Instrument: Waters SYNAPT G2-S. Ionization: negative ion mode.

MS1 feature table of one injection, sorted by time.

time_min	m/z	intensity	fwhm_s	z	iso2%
3.75	316.123	1.2e3	53	-	-
3.75	213.113	1.1e3	22	-	-
3.75	511.053	9.5e2	45	-	-
3.75	415.196	8.7e2	36	-	-
3.75	545.098	6.3e2	24	-	-
3.75	402.160	4.3e2	37	-	-
3.81	395.044	1.6e3	32	-	-
3.81	376.105	1.6e3	25	-	-
3.81	379.034	1.5e3	66	-	-
3.81	421.113	1.5e3	24	-	-
3.81	153.092	1.4e3	37	-	-
3.81	223.099	1.2e3	20	-	-
3.81	367.789	9.8e2	143	-	-
3.81	509.720	6.0e2	127	-	-
3.89	283.119	2.2e3	15	-	-
3.89	196.098	1.6e3	12	-	-
3.89	695.176	1.4e3	32	-	-
3.89	282.045	1.3e3	17	-	-
3.89	216.855	9.5e2	40	-	-
3.89	568.110	6.2e2	29	-	-
3.89	303.088	4.8e2	24	-	-
3.89	395.009	4.2e2	32	-	-
3.95	374.808	1.7e3	109	-	-
3.95	270.829	1.7e3	200	-	-
3.95	360.837	1.1e3	128	-	-
3.95	370.985	9.6e2	20	-	-
3.95	135.895	7.4e2	49	-	-
3.95	356.041	6.5e2	20	-	-
3.95	620.723	5.0e2	54	-	-
3.95	248.846	4.8e2	33	-	-
3.95	412.761	3.8e2	77	-	-
3.95	249.836	3.6e2	24	-	-
4.01	403.161	1.6e3	45	-	-
4.01	262.869	1.5e3	134	-	-
4.01	281.104	9.0e2	54	-	-
4.01	137.061	6.6e2	54	-	-
4.01	494.757	6.6e2	69	-	-
4.01	468.952	6.1e2	20	-	-
4.01	283.988	5.8e2	114	-	-
4.01	355.014	4.7e2	20	-	-
